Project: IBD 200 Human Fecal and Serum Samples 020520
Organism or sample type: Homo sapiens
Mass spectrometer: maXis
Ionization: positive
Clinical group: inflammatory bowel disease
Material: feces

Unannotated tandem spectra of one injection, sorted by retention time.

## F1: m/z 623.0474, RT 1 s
289.941 / 5
331.953 / 9
351.960 / 7
393.971 / 19
413.977 / 10
415.971 / 13
455.987 / 16
457.982 / 4
475.993 / 19
477.991 / 40
540.006 / 100
541.010 / 11
558.016 / 29

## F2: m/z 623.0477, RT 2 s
289.943 / 6
331.952 / 9
351.958 / 6
353.957 / 6
393.971 / 15
413.978 / 13
415.972 / 12
455.988 / 18
457.982 / 7
475.992 / 20
477.989 / 41
540.006 / 100
541.010 / 13
558.018 / 33

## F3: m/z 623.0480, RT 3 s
289.944 / 5
331.953 / 9
351.957 / 6
393.972 / 18
413.978 / 11
415.973 / 12
455.988 / 16
457.985 / 6
475.994 / 21
477.989 / 37
478.979 / 4
540.006 / 100
541.009 / 14
558.017 / 32

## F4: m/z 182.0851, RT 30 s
65.039 / 5
77.038 / 16
91.054 / 100
92.057 / 6
95.049 / 29
105.044 / 12
107.048 / 26
118.064 / 4
119.049 / 24
123.043 / 10
136.076 / 11

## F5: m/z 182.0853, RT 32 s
65.039 / 8
77.038 / 21
91.054 / 100
92.057 / 6
95.048 / 28
105.044 / 13
107.049 / 28
119.049 / 18
123.043 / 8
136.075 / 8

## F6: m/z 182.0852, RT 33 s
65.039 / 8
77.038 / 23
91.054 / 100
92.058 / 5
95.049 / 27
105.045 / 12
107.049 / 25
119.049 / 17
123.043 / 8
136.076 / 8

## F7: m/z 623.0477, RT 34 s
289.943 / 5
331.953 / 8
351.960 / 7
353.956 / 4
373.965 / 4
393.969 / 18
413.975 / 9
415.973 / 14
455.986 / 17
457.982 / 7
475.993 / 16
477.989 / 36
540.005 / 100
541.008 / 12
558.017 / 30

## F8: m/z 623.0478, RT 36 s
331.955 / 9
351.958 / 7
393.969 / 16
413.977 / 10
415.972 / 13
455.987 / 16
457.984 / 6
475.993 / 17
477.990 / 34
540.005 / 100
541.010 / 11
558.016 / 31

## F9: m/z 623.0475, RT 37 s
125.990 / 4
331.951 / 9
351.959 / 6
393.971 / 23
395.966 / 4
413.976 / 10
415.972 / 12
455.988 / 18
457.984 / 6
475.994 / 17
477.988 / 37
540.006 / 100
541.009 / 12
558.018 / 34

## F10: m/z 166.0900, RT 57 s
77.038 / 45
79.054 / 8
91.054 / 24
93.069 / 4
95.049 / 6
103.054 / 100
104.057 / 8
105.044 / 21
119.073 / 4
120.080 / 37

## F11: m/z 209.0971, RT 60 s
65.038 / 13
92.049 / 48
120.044 / 100
121.046 / 6

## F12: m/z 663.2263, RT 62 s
247.039 / 19
265.049 / 17
283.060 / 12
383.103 / 6
455.124 / 100
456.127 / 27

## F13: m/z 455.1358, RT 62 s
120.044 / 26
175.016 / 19
193.028 / 36
209.100 / 6
211.038 / 15
229.029 / 8
247.039 / 100
248.041 / 9
249.048 / 5
265.050 / 75
266.051 / 13
283.057 / 33
284.060 / 11

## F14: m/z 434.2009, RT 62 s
72.081 / 5
112.111 / 6
120.045 / 13
127.086 / 11
159.059 / 5
169.097 / 12
201.072 / 9
202.073 / 4
231.074 / 100
257.197 / 5
323.155 / 4
392.186 / 6

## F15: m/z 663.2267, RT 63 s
247.040 / 17
265.049 / 16
283.060 / 12
383.102 / 5
455.124 / 100
456.127 / 28
457.127 / 4
473.136 / 4

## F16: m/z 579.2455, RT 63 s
120.044 / 35
121.047 / 5
144.046 / 4
162.054 / 4
209.093 / 16
282.097 / 100
283.099 / 20
371.146 / 25

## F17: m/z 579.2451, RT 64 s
120.044 / 36
121.047 / 5
162.056 / 7
209.091 / 11
210.096 / 5
251.103 / 5
282.096 / 100
283.100 / 16
371.143 / 23
372.158 / 8
388.064 / 4

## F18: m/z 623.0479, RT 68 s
331.953 / 10
351.960 / 8
352.946 / 4
353.956 / 5
393.972 / 17
413.976 / 11
415.973 / 14
455.986 / 19
475.995 / 15
477.989 / 28
478.989 / 5
540.006 / 100
541.010 / 11
558.017 / 31
559.023 / 5

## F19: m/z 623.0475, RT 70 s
289.945 / 5
331.954 / 9
351.960 / 7
353.953 / 4
393.971 / 18
395.968 / 5
413.977 / 11
415.971 / 11
455.989 / 18
457.985 / 6
475.994 / 19
477.989 / 33
478.987 / 4
540.007 / 100
541.006 / 11
558.016 / 28

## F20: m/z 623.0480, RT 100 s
289.943 / 6
331.953 / 7
351.960 / 10
353.955 / 5
393.971 / 21
413.977 / 15
415.972 / 11
455.988 / 19
457.983 / 7
475.993 / 22
477.990 / 34
540.006 / 100
541.006 / 11
558.016 / 31
559.018 / 5

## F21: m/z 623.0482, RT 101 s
329.959 / 5
331.955 / 8
351.960 / 7
393.972 / 19
413.976 / 11
415.972 / 13
455.987 / 17
457.982 / 6
475.994 / 23
477.990 / 37
478.979 / 5
540.006 / 100
541.012 / 11
558.016 / 31

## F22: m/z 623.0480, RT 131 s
289.944 / 4
331.955 / 7
351.961 / 5
393.971 / 20
395.967 / 5
413.977 / 13
415.971 / 13
455.988 / 15
457.983 / 5
475.994 / 22
477.988 / 39
478.990 / 5
540.006 / 100
541.011 / 11
558.016 / 37

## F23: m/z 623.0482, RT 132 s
289.942 / 6
331.954 / 8
333.947 / 5
351.959 / 5
393.969 / 17
413.976 / 8
415.972 / 10
455.989 / 17
475.993 / 19
477.991 / 38
478.989 / 5
540.006 / 100
541.007 / 10
558.017 / 32

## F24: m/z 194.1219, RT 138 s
77.039 / 10
79.053 / 5
89.038 / 5
105.045 / 7
105.068 / 11
107.048 / 100
108.052 / 7
135.043 / 19

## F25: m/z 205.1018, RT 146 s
91.054 / 27
115.054 / 43
116.059 / 11
117.057 / 36
118.064 / 100
119.069 / 8
130.065 / 21
132.080 / 27
142.065 / 24
143.072 / 61
144.080 / 25
146.059 / 29
159.093 / 6
170.060 / 11

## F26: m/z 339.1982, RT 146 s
70.065 / 47
112.087 / 13
113.071 / 16
120.044 / 13
127.087 / 100
155.079 / 15
173.091 / 18
185.102 / 13
192.113 / 11
194.129 / 9
195.114 / 18
212.136 / 11
237.134 / 31
254.160 / 32
306.190 / 15
312.168 / 11
329.190 / 15
334.184 / 11

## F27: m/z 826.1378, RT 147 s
188.069 / 27
205.096 / 20
622.028 / 100
623.034 / 10

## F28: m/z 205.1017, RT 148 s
91.054 / 26
115.054 / 48
116.058 / 8
117.057 / 38
118.064 / 100
119.067 / 5
130.065 / 25
132.080 / 20
142.064 / 25
143.072 / 49
144.079 / 19
146.059 / 24
155.059 / 4
159.091 / 6
170.060 / 8

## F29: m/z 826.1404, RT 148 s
188.070 / 31
205.096 / 25
622.029 / 100
623.033 / 16

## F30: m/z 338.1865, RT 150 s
70.065 / 100
84.082 / 5
93.045 / 5
110.071 / 61
127.086 / 43
129.101 / 57
155.081 / 24
162.102 / 9
166.060 / 23
167.063 / 6
186.123 / 15
195.113 / 5
207.123 / 16
235.118 / 28
245.113 / 45
246.116 / 9
283.178 / 23
332.170 / 12
